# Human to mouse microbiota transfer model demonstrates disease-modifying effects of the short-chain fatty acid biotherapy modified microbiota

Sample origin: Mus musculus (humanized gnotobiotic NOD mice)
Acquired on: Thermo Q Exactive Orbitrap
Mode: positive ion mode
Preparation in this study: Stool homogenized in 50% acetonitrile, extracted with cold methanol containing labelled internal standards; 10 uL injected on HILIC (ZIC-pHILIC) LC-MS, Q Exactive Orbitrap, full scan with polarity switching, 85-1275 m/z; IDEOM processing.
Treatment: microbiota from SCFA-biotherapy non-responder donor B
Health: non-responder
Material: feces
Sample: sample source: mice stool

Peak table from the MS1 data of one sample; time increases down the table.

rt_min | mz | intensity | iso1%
4.06 | 357.2631 | 1.3e6 | -
4.06 | 589.3030 | 1.3e6 | -
4.06 | 195.1387 | 1.3e6 | -
4.06 | 544.3423 | 1.3e6 | -
4.06 | 702.9388 | 1.0e6 | -
4.08 | 480.3078 | 2.3e6 | -
4.08 | 217.1075 | 1.7e6 | -
4.08 | 289.2380 | 1.4e6 | -
4.09 | 520.3358 | 3.4e6 | -
4.09 | 412.2705 | 1.7e6 | -
4.09 | 456.2987 | 1.6e6 | -
4.09 | 424.2811 | 1.5e6 | -
4.09 | 398.3269 | 1.3e6 | -
4.11 | 344.2573 | 3.7e6 | -
4.11 | 482.3608 | 2.7e6 | 26
4.11 | 339.2532 | 2.2e6 | -
4.11 | 450.3600 | 1.1e6 | -
4.11 | 634.3559 | 1.0e6 | -
4.12 | 457.3684 | 4.7e6 | 36
4.12 | 284.2953 | 1.5e6 | -
4.12 | 489.3577 | 1.3e6 | -
4.12 | 358.3023 | 1.2e6 | -
4.12 | 341.2103 | 1.1e6 | -
4.14 | 374.2299 | 1.4e6 | -
4.14 | 414.2601 | 1.3e6 | -
4.14 | 362.2107 | 1.2e6 | -
4.14 | 505.2675 | 1.1e6 | -
4.14 | 349.2769 | 1.1e6 | -
4.14 | 247.1544 | 1.1e6 | -
4.15 | 213.1491 | 1.4e6 | -
4.15 | 345.2604 | 1.0e6 | -
4.15 | 256.2641 | 9.8e5 | -
4.17 | 333.2639 | 3.1e6 | -
4.17 | 452.2777 | 1.9e6 | -
4.17 | 304.2852 | 1.2e6 | -
4.17 | 280.2637 | 1.2e6 | -
4.18 | 422.3097 | 3.7e6 | -
4.18 | 487.3429 | 1.6e6 | -
4.18 | 349.1784 | 1.1e6 | -
4.20 | 442.2825 | 2.4e6 | -
